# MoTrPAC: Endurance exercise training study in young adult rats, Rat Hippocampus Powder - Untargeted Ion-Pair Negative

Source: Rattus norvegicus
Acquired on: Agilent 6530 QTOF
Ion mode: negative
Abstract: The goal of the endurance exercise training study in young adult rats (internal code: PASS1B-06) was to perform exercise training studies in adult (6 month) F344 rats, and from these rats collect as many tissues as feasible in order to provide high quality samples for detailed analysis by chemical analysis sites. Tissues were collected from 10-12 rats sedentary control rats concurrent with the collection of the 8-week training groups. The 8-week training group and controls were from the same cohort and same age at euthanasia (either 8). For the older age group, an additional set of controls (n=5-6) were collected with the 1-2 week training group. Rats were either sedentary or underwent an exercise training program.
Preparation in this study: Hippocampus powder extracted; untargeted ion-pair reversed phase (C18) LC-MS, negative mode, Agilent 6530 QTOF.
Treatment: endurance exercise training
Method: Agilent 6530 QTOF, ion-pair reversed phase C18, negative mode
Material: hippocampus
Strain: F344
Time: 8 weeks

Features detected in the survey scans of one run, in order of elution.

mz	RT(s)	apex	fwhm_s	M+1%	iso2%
623.133	141	2.1e3	9	-	-
110.025	141	1.7e3	12	-	-
699.118	141	1.5e3	20	-	-
536.220	141	1.5e3	6	-	-
617.112	141	1.4e3	19	-	-
618.220	141	1.4e3	6	-	-
576.154	141	1.3e3	9	-	-
747.306	141	1.2e3	8	-	-
629.150	141	1.1e3	14	-	-
800.260	141	1.0e3	8	-	-
376.098	141	1.0e3	22	-	-
588.114	141	1.0e3	4	-	-
1033.988	141	1.0e3	51	-	-
653.202	141	9.7e2	6	-	-
614.200	141	9.7e2	7	-	-
631.220	142	3.8e3	11	34	-
583.300	142	3.5e3	6	-	-
589.319	142	3.4e3	7	-	-
472.125	142	3.2e3	12	-	-
567.189	142	2.8e3	9	-	-
523.157	142	2.8e3	12	-	-
612.202	142	2.5e3	9	-	-
130.088	142	2.5e3	13	-	-
530.199	142	2.4e3	7	-	-
778.278	142	2.2e3	8	-	-
555.235	142	2.1e3	8	-	-
796.251	142	2.0e3	8	-	-
694.208	142	1.9e3	8	-	-
716.243	142	1.9e3	6	-	-
459.125	142	1.7e3	9	-	-
665.160	142	1.7e3	13	-	-
742.397	142	1.5e3	6	-	-
200.057	142	1.3e3	8	-	-
683.275	142	1.3e3	7	-	-
765.277	142	1.2e3	7	-	-
379.175	142	1.1e3	7	-	-
723.107	142	1.1e3	10	-	-
713.223	142	1.0e3	9	-	-
625.201	143	4.2e3	9	29	-
702.294	143	4.0e3	8	-	-
